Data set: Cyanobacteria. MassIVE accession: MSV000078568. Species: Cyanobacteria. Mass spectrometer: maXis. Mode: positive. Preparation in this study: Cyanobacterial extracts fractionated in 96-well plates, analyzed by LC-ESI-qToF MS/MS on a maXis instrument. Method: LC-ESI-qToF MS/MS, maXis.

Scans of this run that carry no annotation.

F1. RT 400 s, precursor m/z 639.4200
171.0574 36
173.1699 41
177.1130 40
217.0816 39
315.1757 36
327.1890 43
327.2489 100
385.1693 36
419.2552 41
498.7246 39
518.2792 40
553.3015 70
554.2957 39
593.7023 58

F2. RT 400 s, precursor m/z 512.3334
171.0808 49
254.1457 61
257.2456 52
268.7457 60
302.2821 66
336.1256 53
337.1975 65
337.2889 66
398.2552 49
417.2280 100
445.8150 51
501.3315 57
509.8314 84
510.3149 64

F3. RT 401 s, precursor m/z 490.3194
188.1071 79
210.1178 86
243.1498 68
254.1404 85
335.1211 71
338.2290 65
366.1674 85
373.7206 69
383.1581 100
419.1873 89
479.3163 65
479.8329 69
487.8192 68
488.3330 93

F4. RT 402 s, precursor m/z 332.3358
91.0743 18
109.0965 16
209.1438 15
227.1938 18
228.9463 16
232.1467 17
236.0691 19
240.2653 100
241.2680 52
273.1522 16
278.7233 15
284.1290 21

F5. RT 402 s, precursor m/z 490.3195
133.0966 63
146.0905 69
199.1204 66
246.0908 69
272.1892 71
279.0556 69
338.2327 78
395.2304 78
401.1614 78
419.1801 68
457.3065 82
479.3189 65
480.3223 77
487.8096 100

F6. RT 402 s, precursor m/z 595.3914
283.2258 84
317.1176 100
318.1156 45
319.1173 49
319.2169 47
331.1738 51
336.1385 48
422.9680 57
470.2381 69
509.2731 62
536.1294 45
592.4193 58
593.3644 45
593.4114 51

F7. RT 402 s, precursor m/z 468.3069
199.1373 54
210.1092 47
221.1327 100
243.1459 45
301.1378 76
301.1655 53
335.1226 58
357.1401 42
384.2317 44
436.2266 42
458.3286 43
465.7921 87
466.2971 46
466.5422 76

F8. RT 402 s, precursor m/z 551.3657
171.0627 51
186.0851 53
199.0919 100
215.0863 58
272.2943 61
273.1391 62
293.9282 58
301.1436 63
308.8509 62
329.9780 70
399.2330 70
430.8639 57
465.2706 54
479.2628 85

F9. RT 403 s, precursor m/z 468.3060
144.0720 25
188.1674 26
199.1222 44
257.2503 31
261.2067 29
283.2241 25
373.2114 26
373.7114 45
385.1736 32
418.0826 28
457.3017 100
465.2751 41
465.3239 27
465.8123 42

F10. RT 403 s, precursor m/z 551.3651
127.0318 48
156.0733 59
163.1489 51
204.0318 43
207.0623 45
216.0918 43
306.2716 42
335.1093 49
465.3052 65
515.3671 47
530.2607 49
545.2053 44
548.3789 100
549.8394 52

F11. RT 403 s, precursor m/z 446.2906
124.0790 71
202.9614 64
210.1209 58
221.1328 55
254.1396 75
258.0765 67
260.1398 68
317.1295 62
327.0309 68
335.1236 100
351.1907 64
387.7012 66
422.0355 70
444.2965 58

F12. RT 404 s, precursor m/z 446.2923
102.0660 54
144.0742 34
166.0901 39
221.1353 77
243.1518 35
301.1384 44
335.1230 71
340.2192 42
434.8843 35
435.2907 100
435.7978 39
437.7905 39
443.7655 46
444.3056 40

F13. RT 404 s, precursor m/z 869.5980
158.9632 38
184.0695 38
313.0376 35
335.1244 100
336.1162 42
396.1841 33
528.0803 36
541.3213 47
574.8142 36
642.9976 39
647.2340 35
799.4130 37
822.3100 40
828.0259 35

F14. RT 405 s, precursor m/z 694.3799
150.0477 30
197.1143 30
226.0460 31
301.1685 30
371.1595 33
375.0912 34
419.1860 29
482.2194 100
483.2093 68
540.1041 34
549.2783 32
595.3002 79
596.2877 30
604.3652 30

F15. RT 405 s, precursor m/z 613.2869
301.1391 20
302.1386 10
334.2104 4
335.0333 3
335.1226 100
336.1275 29
337.1331 8
337.2342 4
374.8522 4
429.2453 3

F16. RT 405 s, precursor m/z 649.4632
132.9403 4
218.1061 4
235.1279 11
257.1049 4
271.0506 4
334.4106 5
335.1231 100
336.1249 34
336.2468 4
337.1286 9
337.2336 4
449.1611 4
468.1767 5
547.0648 4

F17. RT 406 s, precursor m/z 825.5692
248.9400 100
301.1384 84
518.0203 86
554.7684 71
684.2839 82
694.9780 82
745.9205 75
822.6077 61

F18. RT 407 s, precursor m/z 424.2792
144.0734 59
178.1161 63
188.1021 56
199.1208 83
288.9215 98
316.2196 61
317.2185 87
324.3215 100
329.6974 67
341.1966 72
396.8670 65
413.2862 94
421.2364 86
421.7577 92

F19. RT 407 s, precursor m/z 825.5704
268.9583 80
273.1396 74
288.9204 86
335.1473 96
369.1183 94
463.8257 73
515.2939 73
521.7706 86
714.7750 82
740.7297 84
743.4516 76
754.4710 73
757.3495 100
822.9749 74

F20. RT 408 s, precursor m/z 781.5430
226.9545 81
229.2178 83
237.0706 87
289.9295 77
377.0996 94
466.5431 79
469.1606 81
600.8736 81
629.5197 79
668.8842 85
694.9226 100
725.8326 85
761.0129 94
776.9805 96

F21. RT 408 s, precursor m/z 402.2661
133.0831 43
155.0978 64
188.9219 37
199.1320 41
218.0950 42
221.1420 38
232.1320 42
259.1075 37
318.1977 43
336.1414 38
341.2182 47
399.2642 100
399.7464 39
400.3412 44

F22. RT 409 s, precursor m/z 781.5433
104.8868 87
133.9825 67
164.9210 69
335.1321 99
394.8596 69
424.8933 73
474.2933 64
604.2453 81
749.5756 75
756.0251 88
761.8978 66
777.5731 75
778.5728 100
779.6798 73

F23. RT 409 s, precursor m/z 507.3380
127.0378 57
171.0637 64
201.0782 66
215.0810 61
226.9485 58
287.1540 62
301.1939 58
305.9170 60
311.0138 60
381.1937 79
396.3640 60
400.7029 68
421.2170 75
422.2235 100

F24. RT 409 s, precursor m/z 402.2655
122.0523 27
128.9596 31
199.1266 31
207.0542 27
219.2165 28
296.1786 30
301.1435 36
307.1714 32
307.6741 54
335.1276 41
341.2125 29
376.4586 40
399.2463 53
399.7584 100

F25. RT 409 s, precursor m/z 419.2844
149.1208 46
204.1431 47
222.9276 46
233.0732 52
236.1309 57
240.1330 52
258.9283 57
275.1171 46
294.7109 61
329.2056 66
335.1303 100
351.1594 46
397.0934 51
417.3071 50

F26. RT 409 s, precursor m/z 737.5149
158.9588 100
263.1635 56
298.8049 55
301.8783 54
372.8641 65
398.8643 61
410.1489 61
565.6766 58
602.7686 58
632.6553 78
661.7332 55
694.4248 55
723.8612 67
735.4095 58

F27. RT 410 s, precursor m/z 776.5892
63.0600 87
117.0924 84
177.1122 69
313.3242 75
330.9776 67
335.1279 91
357.1524 95
415.1624 100
467.2402 73
567.8515 67
704.2518 71
755.4615 69
772.4893 78
774.5056 78

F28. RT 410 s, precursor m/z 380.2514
107.9644 43
177.1079 55
227.1821 45
233.0697 46
265.1622 53
280.1542 46
283.2777 42
285.1636 72
301.1338 76
339.1468 47
355.7351 54
377.2369 100
378.2480 53
378.3061 65

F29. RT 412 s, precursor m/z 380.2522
145.9444 54
191.0501 44
218.1031 41
233.9390 40
243.9341 40
258.9624 36
263.1430 39
301.1350 92
302.1360 35
339.1186 44
377.7398 100
378.2367 100

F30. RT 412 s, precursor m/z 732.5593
103.0355 14
244.2112 14
322.8861 13
335.1228 100
336.1277 30
420.1843 13
421.2375 13
424.9016 13
442.3122 16
463.3612 12
601.2228 15
605.7946 22
661.0035 15
715.5209 16

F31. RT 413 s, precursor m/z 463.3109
127.0336 59
156.0805 53
159.1139 59
186.0896 53
199.0916 88
215.0890 64
225.0925 64
293.1709 57
337.1639 100
340.8621 66
381.2261 49
383.1640 61
426.7666 49
460.3887 50

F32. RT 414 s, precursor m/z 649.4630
171.0209 13
319.2166 9
335.1249 100
335.1719 10
335.2739 9
336.1235 36
337.1243 8
366.7044 12
372.2250 9
447.9185 10
480.9066 11
525.5359 13
600.8866 9
619.2626 12

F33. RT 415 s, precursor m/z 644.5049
103.0357 10
169.1908 11
257.2520 12
301.2771 16
331.2176 15
331.9296 11
335.1227 100
336.1258 30
375.2658 10
390.3271 10
543.7929 14
545.2327 11
627.4741 15
628.4703 13

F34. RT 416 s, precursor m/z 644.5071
133.0850 32
134.0881 13
226.9479 13
301.2737 16
315.3064 12
331.2204 28
335.1215 100
336.1241 32
428.8830 11
591.2266 13
601.8973 11
627.4608 17
628.4661 18
633.7352 11

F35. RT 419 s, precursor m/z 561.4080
121.0948 66
221.2208 64
232.1278 61
258.8948 70
269.9536 61
288.9175 100
304.1945 59
335.1180 66
356.9041 62
383.1875 58
424.8943 82
539.7979 59
542.4324 58
553.9442 66

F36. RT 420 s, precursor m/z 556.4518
130.0665 13
257.2430 19
263.0974 11
331.2220 12
335.1274 13
367.8595 11
449.1695 14
477.2200 12
491.3278 12
493.9697 11
509.2190 12
539.4106 100
540.4122 16
541.4322 12

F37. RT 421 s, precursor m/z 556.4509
133.0849 15
177.1107 34
178.1155 12
221.1413 15
257.2493 15
301.2808 10
335.1207 12
371.2188 10
419.1838 10
511.1530 10
539.4128 100
540.4123 29
541.4211 23
556.4449 83

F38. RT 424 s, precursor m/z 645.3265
185.0428 72
204.0114 85
220.9369 63
321.1465 57
335.1208 74
336.1268 55
375.2392 42
425.8332 54
428.2682 57
441.8851 60
491.3326 55
611.3279 54
641.4284 54
642.3798 100

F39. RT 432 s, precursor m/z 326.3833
121.9618 15
184.2048 33
186.2197 100
259.1229 19
286.3105 16
287.3184 22
294.2592 15
324.3581 34

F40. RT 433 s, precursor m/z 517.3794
177.1130 100
220.9373 96
232.1326 92
348.0545 72
366.3007 68
379.9255 75
395.0522 94
443.3305 94
451.4811 68
454.1860 68
460.1541 74
473.1472 96
481.2823 72
515.8577 89

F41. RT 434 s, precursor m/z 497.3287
135.1179 34
226.9485 100
251.0329 31
294.9374 32
362.9225 32
363.1987 32
363.9350 56
384.8606 35
388.8733 33
395.2266 36
419.4016 44
459.2918 54
486.3348 33
486.8171 35

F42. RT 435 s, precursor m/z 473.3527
108.0845 91
140.1100 78
162.9914 69
205.0966 96
232.1257 100
257.1853 87
296.9494 70
322.0792 70
332.2202 69
421.8476 81
430.8355 72
464.2970 72

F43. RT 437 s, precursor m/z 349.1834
109.0633 77
135.0533 100
186.0139 77
203.1344 94
209.2361 71
235.0734 92
250.1762 81
270.3209 98
289.9326 90
291.1437 92
303.2209 87
305.2101 73
346.9974 87
347.2496 81

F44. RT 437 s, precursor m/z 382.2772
158.9660 86
171.0107 78
195.1245 86
255.1655 76
285.1770 82
341.2119 92
349.2330 76
356.8133 84
364.3039 100
380.1704 76
380.2480 88

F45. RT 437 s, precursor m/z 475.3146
227.1520 6
261.1810 4
263.1404 5
337.1557 5
340.9398 5
350.8976 5
353.7369 5
373.2055 4
373.7124 4
464.3311 5
465.2923 5
467.7729 5
472.8243 6
473.3427 100

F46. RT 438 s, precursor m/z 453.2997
140.9803 53
167.0718 48
208.1057 60
232.1267 66
243.9438 58
245.0113 52
333.1778 48
341.2038 49
351.6952 47
385.1754 100
413.2002 48
439.2868 46
450.2567 51
450.8066 57

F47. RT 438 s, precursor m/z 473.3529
186.0841 98
276.0246 100
279.1617 73
385.2588 73
388.8535 83
389.1636 75
455.1874 60
470.3368 90

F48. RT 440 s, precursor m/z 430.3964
97.1009 6
111.1129 6
171.0807 6
219.1655 6
226.9537 26
228.2388 7
294.9866 8
301.2203 6
311.2919 100
312.2971 19
321.3430 6
341.1928 6
428.2664 9
428.7795 6

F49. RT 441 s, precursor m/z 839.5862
158.9608 50
273.1423 45
307.1497 42
320.9046 51
566.8877 100
675.5499 45
706.8401 55
724.8232 44
749.0829 45
759.7817 44
765.3715 45
765.4651 52
766.6991 47
837.6379 69

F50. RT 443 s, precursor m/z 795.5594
158.9607 76
367.1313 83
428.1203 96
516.7527 91
566.9106 80
571.2551 94
637.2820 100
651.2558 87
712.7202 83
720.2108 81
726.4364 87
737.7726 81
742.2016 76
776.9004 93

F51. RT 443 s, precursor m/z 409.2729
151.1469 58
176.8825 65
279.2016 77
297.2300 61
329.0527 58
364.2272 65
396.6874 100

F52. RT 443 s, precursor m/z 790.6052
113.1371 54
158.9632 100
198.0907 61
255.0664 61
342.2561 52
415.0635 58
554.7685 93
606.7799 54
666.7475 55
679.2377 68
687.4324 71
708.6717 62
734.4030 64
748.7773 62

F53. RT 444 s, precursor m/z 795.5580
107.9642 76
174.0954 100
226.9503 78
306.8564 76
347.1523 86
521.0325 78
578.3650 78
627.5713 74
632.2870 97
668.5164 84
670.7929 84
687.9279 74
691.7284 76
738.9026 84

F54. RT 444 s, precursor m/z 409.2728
111.0404 57
124.0765 86
161.0049 73
169.1984 79
210.1233 68
211.0620 57
216.0532 70
227.1935 63
232.1377 83
285.8960 65
292.9117 89
324.9099 81
351.1989 100
372.9201 68

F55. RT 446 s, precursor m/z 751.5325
192.9477 28
217.0756 32
226.9503 49
348.2845 28
585.3414 31
613.0374 30
629.7875 28
692.3257 34
696.3432 29
703.8530 28
709.3772 100
710.3834 29
711.3993 37
747.5981 51

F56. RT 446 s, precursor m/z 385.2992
194.9351 92
237.9165 100
303.1927 79
307.2367 77
312.2916 57
334.2032 84
343.2099 61
382.2722 59
383.1677 64
383.1985 59
383.2773 57

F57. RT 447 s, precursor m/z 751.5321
226.9487 100
243.9479 59
310.9106 61
532.8566 70
544.8275 58
583.7480 58
621.8601 58
659.1777 76
667.2971 70
675.0214 65
709.3808 100
710.3806 80
740.5590 65
747.5538 58

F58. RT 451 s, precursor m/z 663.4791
285.1462 61
337.2411 56
382.2605 56
448.9468 57
451.8107 56
527.8608 53
542.3221 54
544.1221 53
547.7681 57
573.9175 62
611.4614 58
628.1752 54
659.9144 68
660.5037 100

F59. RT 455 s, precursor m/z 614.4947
157.0844 80
158.9685 71
175.9575 95
177.1158 78
256.9107 80
285.2474 76
322.2289 73
479.8776 67
529.8069 64
570.7613 69
578.8928 100
595.4401 64
597.4504 96
597.5692 64

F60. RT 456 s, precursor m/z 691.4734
306.1808 82
357.2604 98
369.2704 100
439.3541 72
474.8676 61
520.8879 70
546.3719 86
555.8619 61
589.8094 96
620.6854 61
627.0637 61
658.9029 72
688.2422 82
689.4316 61

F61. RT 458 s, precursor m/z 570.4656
155.1001 36
158.9610 84
226.9502 53
254.1412 37
279.0958 30
285.2711 34
286.8803 28
315.2855 57
331.2340 29
441.7148 30
504.3369 32
523.8088 29
553.4335 100
570.4639 68

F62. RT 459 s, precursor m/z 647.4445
140.1218 7
226.9421 5
268.1005 6
288.9373 7
311.2556 6
378.9032 7
390.2335 9
433.2890 6
555.7690 8
601.0685 7
614.8884 7
645.5609 10
647.4374 100

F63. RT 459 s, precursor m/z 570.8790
177.1069 51
210.1182 51
232.1289 51
289.1640 68
294.9327 54
327.1500 58
334.1968 51
401.2565 72
418.9869 62
422.2730 54
546.3497 51
554.4300 89
559.3668 100
559.8729 65

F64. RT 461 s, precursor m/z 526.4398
155.0977 52
177.1117 60
199.1235 43
251.8887 46
271.2644 41
479.2548 43
485.3516 45
490.2628 43
494.1664 50
495.0695 72
509.4106 89
510.4078 100
522.7620 59
523.6018 51

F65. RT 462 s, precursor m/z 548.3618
133.0897 87
219.0774 100
226.9493 83
235.1376 97
277.1405 60
288.9281 63
335.2322 68
356.9032 75
386.2444 75
390.9369 68
537.3536 68
545.3691 65
545.8887 62
546.4791 65

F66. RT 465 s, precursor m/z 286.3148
220.9391 56
229.1001 59
268.3121 59
269.3009 63
284.3288 100

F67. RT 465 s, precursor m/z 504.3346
166.0857 70
175.0979 52
191.0699 53
199.1178 52
265.1655 53
286.2132 55
395.2314 65
433.8067 54
438.9541 58
446.3536 52
493.3391 78
493.8300 100
501.3385 80
502.3481 85

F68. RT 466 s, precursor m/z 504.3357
221.1322 34
232.1129 41
243.1454 42
285.2434 45
298.1589 44
334.1884 34
346.9446 36
396.2789 39
406.1420 40
416.8290 36
440.3009 42
493.3324 68
501.3311 100
501.8456 85

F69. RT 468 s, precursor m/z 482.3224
136.1819 52
141.1624 36
144.0717 56
177.1107 42
188.1097 65
320.1952 38
330.2452 43
422.2228 37
471.8273 44
479.2316 38
479.2928 39
479.7941 52
479.8311 39
480.2956 100

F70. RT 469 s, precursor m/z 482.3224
188.9274 55
232.1319 80
254.1398 40
285.2856 33
320.2210 34
373.2147 52
413.3634 37
420.0225 39
442.3095 39
445.2361 37
471.3158 100
471.8225 42
479.2942 38
480.3438 35

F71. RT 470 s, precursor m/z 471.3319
144.0753 21
153.1728 9
154.9095 6
166.0859 11
210.1154 7
232.1250 8
254.1415 7
255.1467 7
337.2369 7
347.3427 7
362.7294 7
377.2078 8
400.4835 7
471.3293 100

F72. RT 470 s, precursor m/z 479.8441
177.1160 100
271.2547 91
305.1583 63
320.1819 63
342.8761 65
352.2602 91
371.1631 74
386.1786 72
418.8078 88
445.2235 67
445.2907 65
471.3267 86
477.3528 68
478.2969 65

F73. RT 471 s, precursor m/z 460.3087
177.1094 36
188.0583 38
188.1020 40
200.1274 45
219.0895 43
254.1390 100
340.1173 37
351.1924 42
362.2139 39
420.2672 37
449.3083 74
450.8393 39
457.3083 93
457.7835 43

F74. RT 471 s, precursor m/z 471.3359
133.0095 82
166.0881 100
166.8074 92
188.0992 86
209.1182 78
264.1877 80
268.8962 80
276.1510 86
336.1244 84
399.2057 73
438.2916 100
468.7851 92
469.2552 75
469.3846 94

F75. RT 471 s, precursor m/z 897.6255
226.9494 14
493.1405 9
578.2375 8
651.0341 10
719.6039 7
731.6674 7
770.7732 7
776.1758 7
808.3201 10
812.6946 9
828.2359 9
834.7271 9
891.1360 7
897.6129 100

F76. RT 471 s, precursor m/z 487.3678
144.0769 9
147.0377 8
172.0927 9
207.1112 8
279.9845 8
286.2100 9
287.1300 9
418.8810 7
425.3748 7
443.3104 10
451.4396 7
468.3287 8
485.3448 10
487.3608 100

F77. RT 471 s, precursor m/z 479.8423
204.9656 63
265.1786 75
298.9214 80
308.1696 71
310.1785 98
333.1969 80
373.2134 64
381.3086 68
408.8474 64
413.2701 66
413.3187 76
446.7787 100
477.2221 69
478.2010 95

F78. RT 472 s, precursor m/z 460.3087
177.1160 100
197.2271 52
232.1266 54
285.2848 48
294.2495 47
351.7000 56
385.1505 47
410.1967 44
449.3051 52
449.8257 49
457.7415 47
457.7890 58
457.8394 47
458.3719 48

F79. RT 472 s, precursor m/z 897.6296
288.9102 89
459.8732 67
499.3346 63
500.3759 65
564.9093 67
623.8641 68
707.6725 70
751.5651 100
779.6177 84
794.2463 82
797.2894 65
815.6707 61
829.3076 81
864.6812 61

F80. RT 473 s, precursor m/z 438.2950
133.0880 100
144.0793 100
158.1191 75
194.0363 77
194.9801 62
237.9755 82
243.1463 75
268.9615 75
310.1961 68
318.7055 82
327.2148 86
331.1727 68
359.0616 66

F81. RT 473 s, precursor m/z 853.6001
269.1672 72
288.9237 82
291.9256 82
337.2493 84
442.8705 94
483.2020 78
495.0120 76
734.7665 74
765.9512 96
769.3925 100
776.2758 78
851.0631 84
851.4886 66

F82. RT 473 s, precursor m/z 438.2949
195.1303 50
210.1154 100
221.1420 44
223.1058 44
232.1297 99
243.0967 48
283.1776 44
298.1754 49
329.1889 97
329.6823 70
357.1447 43
435.2751 81
435.7839 76
435.8247 74

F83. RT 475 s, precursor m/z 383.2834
143.0776 65
273.0330 100
274.0305 72
278.8998 62
282.8995 65
301.0554 77
319.3275 82
319.9005 68
330.9156 85
342.8133 63
343.7020 93
350.0818 68
354.3626 65
358.4320 73

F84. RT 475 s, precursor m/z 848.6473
177.1041 62
226.9540 65
378.8291 85
408.1916 69
531.2974 64
547.0803 67
574.8014 95
578.8647 73
727.2432 65
781.8589 73
792.8500 100
804.4089 64
840.4125 73
846.4415 69

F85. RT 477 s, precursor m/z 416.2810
205.0880 45
285.1602 55
288.9201 36
319.2186 63
346.2082 35
369.2135 40
371.2624 37
397.9459 36
412.2630 45
413.2209 39
413.2616 40
413.7745 79
414.2302 53
414.2670 100

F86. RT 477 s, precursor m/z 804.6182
155.1819 62
158.9720 75
220.1217 72
226.9421 58
341.1678 59
426.1344 68
479.3635 56
481.8375 55
531.1733 59
536.4202 66
639.9240 62
708.3499 100
741.2437 65
799.7073 56

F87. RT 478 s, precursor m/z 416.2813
131.0722 30
166.0882 30
220.9404 34
241.1267 27
307.1772 42
307.6678 28
319.6866 29
344.1151 37
405.2761 55
413.2295 63
413.2607 100
413.3328 33
413.7671 40
414.2922 29

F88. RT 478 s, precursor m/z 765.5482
175.0531 76
216.9176 100
226.9520 62
278.1953 65
312.8657 67
325.1403 64
502.8629 76
543.2968 71
601.0582 67
665.5312 60
698.4468 83
763.4766 50

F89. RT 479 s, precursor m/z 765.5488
216.9205 40
226.9487 100
229.0638 40
559.6744 47
628.4954 44
631.4048 43
634.8779 52
670.9025 41
697.2426 42
697.9207 41
701.5237 72
702.5239 45
702.8511 62
737.8711 44

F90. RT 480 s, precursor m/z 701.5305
226.9522 58
355.1833 65
409.1488 48
414.8695 63
425.8753 52
430.9136 54
443.3350 48
498.9039 53
545.1168 48
566.8830 58
570.6757 51
632.7639 49
633.4666 100
634.1615 54

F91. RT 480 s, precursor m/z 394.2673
124.0767 80
209.0547 84
240.2651 71
296.6782 86
309.1904 100
350.1112 82
351.2592 78
352.7978 71
353.2204 76
391.7429 63
392.2471 73
